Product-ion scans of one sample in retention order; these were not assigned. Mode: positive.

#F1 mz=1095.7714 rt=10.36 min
ProductMz	rel. int.
89.0616	4
133.0877	15
177.1152	8
263.2397	4
289.2557	3
307.2670	100
308.2706	20
309.2794	6
333.2831	3
351.2943	4

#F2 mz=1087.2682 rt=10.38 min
ProductMz	rel. int.
89.0619	4
133.0876	13
177.1143	7
263.2413	3
307.2670	100
308.2704	22
309.2802	8
351.2948	4
1084.7489	5
1085.2494	6

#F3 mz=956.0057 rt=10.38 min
ProductMz	rel. int.
89.0619	5
133.0877	19
177.1141	9
239.1516	4
245.2296	4
263.2395	5
283.2659	6
307.2668	100
308.2705	23
309.2813	12

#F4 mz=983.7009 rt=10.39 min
ProductMz	rel. int.
89.0620	6
133.0876	20
177.1144	9
263.2404	5
283.1788	4
283.2664	6
307.2668	100
308.2704	22
309.2820	24
310.2854	5

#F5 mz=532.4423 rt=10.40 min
ProductMz	rel. int.
165.0927	91
175.0776	32
188.0865	27
189.0924	22
441.3804	22
454.3858	90
455.3897	39
515.4385	100
516.4450	40
532.4426	52

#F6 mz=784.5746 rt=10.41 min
ProductMz	rel. int.
89.0621	5
133.0887	12
177.1151	5
184.0756	4
195.1258	3
245.2295	5
263.2401	6
307.2668	100
308.2708	25
309.2787	7

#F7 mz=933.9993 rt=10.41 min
ProductMz	rel. int.
89.0623	5
133.0878	17
177.1142	9
195.1262	4
245.2297	4
263.2402	5
283.2669	8
307.2670	100
308.2705	21
309.2806	13

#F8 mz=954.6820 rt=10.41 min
ProductMz	rel. int.
89.0619	6
133.0877	19
177.1149	9
239.1513	4
245.2304	4
263.2403	5
283.2664	5
307.2668	100
308.2707	21
309.2820	16

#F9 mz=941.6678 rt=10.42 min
ProductMz	rel. int.
89.0618	7
133.0879	17
177.1143	8
239.1524	4
245.2302	4
263.2397	7
283.2669	10
307.2674	100
308.2706	21
309.2809	12

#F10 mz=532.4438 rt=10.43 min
ProductMz	rel. int.
165.0930	94
175.0774	29
188.0853	25
189.0935	22
442.3869	24
454.3859	97
455.3916	34
515.4394	100
516.4435	38
532.4412	37

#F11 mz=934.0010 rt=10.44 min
ProductMz	rel. int.
89.0619	5
133.0878	17
177.1144	9
245.2290	4
263.2397	4
283.2672	6
307.2672	100
308.2711	20
309.2811	11
311.2982	4

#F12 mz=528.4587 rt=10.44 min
ProductMz	rel. int.
165.0932	96
175.0783	32
188.0858	24
189.0928	26
203.1093	34
428.3709	34
454.3869	100
455.3901	23
515.4407	96
528.4606	62

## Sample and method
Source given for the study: food metagenome
Acquired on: maXis
Sample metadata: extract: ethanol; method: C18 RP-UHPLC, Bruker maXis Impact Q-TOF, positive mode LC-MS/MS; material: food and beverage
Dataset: Global Foodomics dataset 3500
Keywords: food
MassIVE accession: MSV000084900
